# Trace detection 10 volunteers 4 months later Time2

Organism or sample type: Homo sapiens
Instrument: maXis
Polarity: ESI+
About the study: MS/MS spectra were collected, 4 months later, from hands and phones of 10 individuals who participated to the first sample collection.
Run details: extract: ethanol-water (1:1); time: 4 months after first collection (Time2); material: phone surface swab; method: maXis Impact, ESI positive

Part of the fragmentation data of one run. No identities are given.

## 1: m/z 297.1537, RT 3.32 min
"peak_mz","RA %"
"83.047","25"
"107.051","70"
"111.083","18"
"112.081","19"
"133.064","100"
"170.056","21"
"175.113","19"
"177.066","18"
"183.136","20"
"191.109","27"
"192.108","19"
"211.077","50"
"212.067","19"
"223.072","33"
"232.092","22"
"233.091","31"
"237.091","72"
"238.100","20"
"251.104","37"
"251.141","21"
"261.125","37"
"262.145","28"
"279.141","45"
"280.142","28"
"281.140","37"
"281.162","25"
"286.053","21"
"295.140","20"

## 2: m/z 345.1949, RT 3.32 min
"peak_mz","RA %"
"105.067","3"
"133.065","10"
"134.079","3"
"135.082","5"
"137.060","50"
"138.066","4"
"151.076","6"
"161.056","6"
"161.078","3"
"163.077","16"
"165.090","6"
"181.049","13"
"182.052","7"
"183.063","4"
"192.052","3"
"211.126","3"
"233.143","3"
"263.116","7"
"276.163","3"
"285.179","4"
"295.131","10"
"296.141","4"
"296.170","3"
"311.183","3"
"327.160","6"
"328.161","7"
"343.099","4"
"345.190","100"

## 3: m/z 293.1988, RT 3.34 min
"peak_mz","RA %"
"82.067","27"
"91.056","45"
"119.088","29"
"121.024","26"
"123.076","28"
"125.057","53"
"141.093","27"
"153.060","27"
"156.134","34"
"161.008","27"
"165.107","31"
"181.054","40"
"200.166","82"
"211.129","100"
"212.095","32"
"213.094","29"
"220.132","41"
"228.135","32"
"230.107","38"
"237.090","34"
"241.151","31"
"248.142","27"
"258.164","27"
"277.155","39"
"279.689","71"
"280.185","33"
"282.091","32"
"283.090","49"

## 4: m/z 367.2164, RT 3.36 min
"peak_mz","RA %"
"109.064","17"
"109.103","12"
"144.073","14"
"167.089","12"
"177.090","13"
"183.106","17"
"183.150","27"
"184.108","13"
"184.162","12"
"187.074","14"
"195.099","16"
"209.122","19"
"233.086","18"
"251.128","100"
"252.134","29"
"265.138","17"
"267.078","13"
"275.152","13"
"291.162","25"
"293.138","18"
"300.003","13"
"303.146","16"
"309.171","42"
"329.179","15"
"331.200","17"
"337.117","12"
"349.201","33"
"365.195","30"

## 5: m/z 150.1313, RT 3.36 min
"peak_mz","RA %"
"88.012","3"
"90.976","3"
"92.055","3"
"93.074","3"
"105.036","4"
"106.038","4"
"118.061","3"
"118.966","3"
"120.078","3"
"123.120","3"
"128.019","5"
"132.011","4"
"133.046","3"
"134.100","3"
"135.104","5"
"141.077","2"
"145.076","4"
"150.128","100"

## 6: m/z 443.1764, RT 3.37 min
"peak_mz","RA %"
"107.088","11"
"136.082","6"
"143.105","7"
"156.113","7"
"161.091","6"
"167.069","9"
"181.050","7"
"195.079","6"
"207.098","7"
"231.169","7"
"233.079","100"
"234.079","11"
"235.080","9"
"243.056","6"
"289.104","6"
"296.079","7"
"297.169","9"
"315.125","6"
"333.146","7"
"348.670","8"
"357.134","7"
"399.226","6"
"407.259","7"
"409.240","7"
"427.139","7"
"433.132","7"
"441.218","17"
"441.235","17"

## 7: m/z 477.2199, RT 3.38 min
"peak_mz","RA %"
"99.084","7"
"121.064","8"
"151.041","11"
"165.075","7"
"199.074","7"
"199.130","7"
"209.095","8"
"211.076","11"
"213.092","10"
"219.083","15"
"223.077","25"
"224.110","8"
"225.092","6"
"237.091","25"
"238.098","10"
"243.117","6"
"249.126","7"
"251.106","16"
"251.160","14"
"261.126","17"
"279.140","100"
"280.143","15"
"295.156","7"
"297.151","95"
"298.155","27"
"298.189","8"
"313.088","9"
"315.159","9"

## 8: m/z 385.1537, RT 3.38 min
"peak_mz","RA %"
"107.047","20"
"127.078","24"
"151.043","22"
"155.121","20"
"159.042","20"
"172.144","20"
"184.100","20"
"189.017","25"
"189.100","20"
"205.130","100"
"206.125","21"
"213.072","31"
"217.114","31"
"221.151","54"
"222.154","21"
"239.091","35"
"246.069","19"
"258.049","20"
"280.110","24"
"281.130","21"
"290.154","19"
"304.143","23"
"311.148","23"
"356.958","21"
"365.189","27"
"383.204","50"
"383.238","56"
"383.288","20"

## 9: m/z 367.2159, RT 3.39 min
"peak_mz","RA %"
"103.055","10"
"105.069","10"
"121.062","10"
"123.044","14"
"145.067","10"
"150.054","11"
"153.085","19"
"161.097","10"
"167.077","11"
"180.176","10"
"191.081","10"
"195.101","16"
"221.108","17"
"225.071","10"
"249.151","16"
"251.125","100"
"252.125","14"
"293.135","15"
"297.159","12"
"309.172","28"
"321.174","10"
"334.171","14"
"343.170","10"
"347.158","14"
"349.148","13"
"349.202","18"
"350.200","10"
"365.194","76"

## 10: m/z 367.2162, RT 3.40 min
"peak_mz","RA %"
"95.103","3"
"153.090","4"
"162.032","4"
"183.078","6"
"189.047","4"
"208.107","4"
"222.107","3"
"230.136","3"
"239.092","4"
"251.124","29"
"252.132","4"
"255.008","4"
"265.139","7"
"289.120","4"
"291.150","4"
"293.141","4"
"308.158","4"
"309.166","10"
"313.108","3"
"330.098","3"
"331.189","7"
"347.187","3"
"349.202","5"
"349.243","4"
"351.238","5"
"365.093","5"
"365.192","18"
"367.211","100"

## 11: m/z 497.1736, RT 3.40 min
"peak_mz","RA %"
"89.062","9"
"93.038","7"
"133.085","12"
"134.095","6"
"145.051","10"
"151.042","100"
"152.042","9"
"169.049","26"
"177.115","17"
"181.049","7"
"185.082","25"
"207.063","7"
"252.169","6"
"267.154","6"
"268.159","7"
"275.094","16"
"295.079","16"
"313.095","31"
"314.087","9"
"315.157","7"
"365.194","6"
"391.112","6"
"396.186","6"
"436.178","8"
"481.244","7"
"494.275","14"
"495.253","16"
"495.284","15"

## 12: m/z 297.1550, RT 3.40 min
"peak_mz","RA %"
"99.080","49"
"107.051","71"
"109.041","57"
"112.033","45"
"121.108","46"
"123.080","46"
"132.056","49"
"133.068","62"
"145.108","46"
"160.123","53"
"173.100","49"
"186.063","59"
"199.073","45"
"208.222","45"
"211.106","46"
"219.079","80"
"225.102","66"
"226.103","54"
"236.088","45"
"247.096","53"
"251.105","59"
"254.189","50"
"262.116","50"
"279.185","57"
"280.144","78"
"285.135","45"
"295.160","73"
"297.153","100"

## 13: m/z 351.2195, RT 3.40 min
"peak_mz","RA %"
"139.052","4"
"141.122","4"
"183.099","4"
"184.082","4"
"185.084","4"
"189.072","4"
"190.132","4"
"205.063","4"
"207.136","5"
"209.150","4"
"211.097","4"
"212.093","5"
"235.096","4"
"245.152","4"
"267.131","4"
"271.064","4"
"274.077","4"
"293.187","4"
"333.066","4"
"333.205","6"
"334.217","4"
"334.241","4"
"335.165","4"
"335.227","4"
"344.912","4"
"349.171","9"
"349.202","11"
"351.215","100"

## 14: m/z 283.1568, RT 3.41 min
"peak_mz","RA %"
"95.084","6"
"97.105","6"
"100.079","6"
"107.051","6"
"107.088","6"
"109.103","7"
"119.027","7"
"119.086","6"
"121.033","9"
"131.096","6"
"135.118","6"
"160.062","6"
"167.069","6"
"169.092","6"
"184.078","6"
"187.110","7"
"187.150","6"
"201.096","6"
"211.063","7"
"223.091","8"
"233.819","6"
"241.084","7"
"248.159","7"
"264.189","6"
"265.142","7"
"265.192","6"
"273.109","7"
"283.153","100"

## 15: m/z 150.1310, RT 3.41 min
"peak_mz","RA %"
"105.967","1"
"107.086","3"
"110.010","2"
"120.024","2"
"126.984","2"
"132.004","2"
"132.089","2"
"135.105","3"
"136.108","2"
"141.063","3"
"148.013","3"
"148.112","3"
"150.129","100"

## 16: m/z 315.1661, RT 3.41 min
"peak_mz","RA %"
"117.070","13"
"133.067","12"
"133.104","18"
"139.075","22"
"145.031","14"
"152.039","12"
"155.054","13"
"161.098","24"
"175.110","21"
"179.107","19"
"180.093","14"
"207.105","22"
"211.076","14"
"222.068","14"
"225.112","29"
"232.048","15"
"243.124","27"
"247.116","14"
"259.157","12"
"263.865","14"
"274.054","13"
"279.149","23"
"281.174","14"
"297.074","13"
"297.152","19"
"299.151","100"
"313.176","20"
"313.664","14"

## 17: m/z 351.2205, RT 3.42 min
"peak_mz","RA %"
"91.065","31"
"97.085","36"
"111.073","31"
"144.079","31"
"163.070","31"
"169.087","41"
"177.056","30"
"178.056","39"
"201.099","35"
"225.062","32"
"235.095","49"
"236.101","46"
"253.077","35"
"253.140","33"
"255.196","34"
"263.161","45"
"275.186","35"
"277.108","36"
"291.077","33"
"294.148","33"
"317.174","31"
"319.095","36"
"332.185","37"
"333.165","53"
"333.205","38"
"335.183","81"
"349.201","100"
"349.243","31"

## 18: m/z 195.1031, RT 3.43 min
"peak_mz","RA %"
"87.052","7"
"89.061","11"
"109.041","8"
"113.061","8"
"121.103","11"
"124.065","11"
"127.008","7"
"131.956","6"
"132.084","4"
"135.047","9"
"137.092","18"
"150.127","11"
"151.014","5"
"151.107","8"
"154.067","8"
"154.962","8"
"155.103","5"
"156.119","4"
"159.122","8"
"159.182","5"
"162.101","11"
"163.073","12"
"165.061","14"
"178.082","10"
"179.109","7"
"185.068","9"
"185.087","12"
"195.101","100"

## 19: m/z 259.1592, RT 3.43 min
"peak_mz","RA %"
"78.015","21"
"81.071","25"
"88.982","25"
"113.058","21"
"117.045","21"
"121.102","22"
"137.038","20"
"139.114","47"
"139.131","20"
"141.117","22"
"159.117","20"
"169.122","35"
"185.122","44"
"186.128","19"
"187.134","22"
"191.116","23"
"203.081","20"
"203.131","24"
"203.158","28"
"204.073","24"
"226.063","25"
"232.109","23"
"232.154","28"
"241.144","44"
"242.155","31"
"247.072","23"
"251.140","21"
"259.157","100"

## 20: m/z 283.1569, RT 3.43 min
"peak_mz","RA %"
"75.916","18"
"93.070","24"
"122.040","17"
"123.085","20"
"127.075","17"
"129.062","19"
"158.077","18"
"169.071","20"
"175.086","22"
"176.074","20"
"181.128","19"
"195.115","23"
"211.095","27"
"213.063","20"
"213.109","18"
"219.036","19"
"223.111","23"
"234.050","20"
"237.123","18"
"239.058","21"
"242.077","18"
"242.132","18"
"247.160","19"
"262.098","25"
"265.178","18"
"275.116","18"
"275.209","25"
"283.154","100"

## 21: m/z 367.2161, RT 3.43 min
"peak_mz","RA %"
"89.060","25"
"99.082","15"
"105.034","20"
"151.038","20"
"159.042","15"
"167.068","17"
"195.098","24"
"199.131","17"
"216.127","16"
"219.115","15"
"220.109","16"
"225.120","15"
"234.134","14"
"235.148","16"
"251.063","15"
"251.127","61"
"252.128","23"
"256.116","15"
"265.929","15"
"275.125","25"
"288.077","16"
"293.138","24"
"301.087","19"
"309.161","43"
"335.187","15"
"349.200","24"
"350.213","16"
"365.195","100"

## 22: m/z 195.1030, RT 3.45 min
"peak_mz","RA %"
"86.043","18"
"113.937","10"
"116.963","9"
"120.085","4"
"125.064","11"
"129.055","3"
"131.082","9"
"133.086","11"
"135.088","7"
"136.068","7"
"138.063","4"
"146.068","13"
"149.098","11"
"151.045","9"
"153.057","16"
"154.081","13"
"164.063","8"
"165.069","11"
"167.082","11"
"168.061","15"
"171.044","11"
"175.117","7"
"176.075","9"
"179.104","9"
"185.079","12"
"186.076","14"
"195.099","100"

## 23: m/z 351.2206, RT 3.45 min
"peak_mz","RA %"
"121.106","13"
"130.095","12"
"133.103","12"
"149.132","12"
"153.013","15"
"156.114","13"
"167.123","12"
"173.098","13"
"176.080","13"
"183.070","11"
"193.119","14"
"201.101","13"
"211.095","13"
"235.095","100"
"236.100","28"
"239.138","12"
"269.079","13"
"277.107","33"
"287.108","13"
"293.134","45"
"299.190","14"
"320.151","14"
"333.224","14"
"334.281","15"
"335.187","14"
"349.169","22"
"349.185","17"
"349.205","12"

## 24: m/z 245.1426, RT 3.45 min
"peak_mz","RA %"
"88.037","15"
"107.085","13"
"111.044","30"
"124.080","13"
"125.096","16"
"136.115","14"
"150.078","14"
"153.130","15"
"154.126","14"
"164.114","14"
"173.059","13"
"173.093","14"
"181.124","33"
"189.097","15"
"192.055","20"
"201.110","15"
"205.133","67"
"209.119","18"
"209.150","13"
"210.061","13"
"226.102","25"
"226.186","14"
"227.128","100"
"228.131","28"
"228.942","15"
"235.099","13"
"240.028","14"
"241.062","16"

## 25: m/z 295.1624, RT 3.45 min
"peak_mz","RA %"
"81.071","33"
"97.991","31"
"101.097","29"
"109.101","32"
"121.040","59"
"121.102","33"
"125.100","30"
"129.066","30"
"131.055","35"
"135.088","32"
"135.121","30"
"141.096","36"
"165.094","35"
"167.141","74"
"181.099","32"
"203.093","37"
"209.122","30"
"211.077","42"
"227.109","32"
"233.071","29"
"239.067","44"
"245.086","30"
"249.106","30"
"277.122","43"
"277.152","100"
"285.088","39"
"285.155","33"
"287.137","30"

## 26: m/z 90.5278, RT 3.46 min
"peak_mz","RA %"
"79.022","100"
"85.967","40"
"86.009","23"
"88.021","50"

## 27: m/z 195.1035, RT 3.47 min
"peak_mz","RA %"
"91.052","47"
"95.083","65"
"99.046","90"
"107.084","75"
"135.084","74"
"137.057","88"
"137.096","56"
"137.995","77"
"141.061","79"
"141.087","77"
"141.981","21"
"143.103","55"
"149.126","49"
"151.119","77"
"153.050","60"
"155.101","57"
"158.052","94"
"159.114","100"
"164.078","17"
"164.981","60"
"167.066","47"
"172.072","73"
"173.067","78"
"176.077","75"
"184.075","95"
"193.025","34"

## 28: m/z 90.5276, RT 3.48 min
"peak_mz","RA %"
"79.017","90"
"83.995","52"
"87.003","37"
"87.977","58"
"88.022","100"

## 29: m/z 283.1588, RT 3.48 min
"peak_mz","RA %"
"99.046","53"
"107.047","30"
"109.066","29"
"125.058","29"
"133.063","31"
"135.125","29"
"137.096","28"
"171.119","28"
"175.078","35"
"177.085","29"
"183.070","30"
"183.104","41"
"185.014","29"
"185.122","30"
"192.113","33"
"203.107","28"
"207.132","31"
"209.150","37"
"215.060","28"
"223.134","100"
"225.154","30"
"226.085","45"
"244.146","29"
"254.926","31"
"256.109","31"
"260.109","29"
"267.128","28"
"281.172","71"

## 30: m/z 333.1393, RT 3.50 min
"peak_mz","RA %"
"94.044","10"
"114.088","8"
"127.105","11"
"129.030","10"
"137.061","77"
"138.065","11"
"143.051","10"
"147.039","9"
"161.061","12"
"166.101","9"
"167.071","100"
"168.077","24"
"173.135","9"
"205.103","8"
"225.104","8"
"226.027","10"
"241.096","9"
"245.083","9"
"259.099","9"
"271.131","8"
"279.208","9"
"281.100","9"
"287.091","9"
"311.079","9"
"315.087","9"
"317.158","9"
"331.113","13"
"331.154","11"
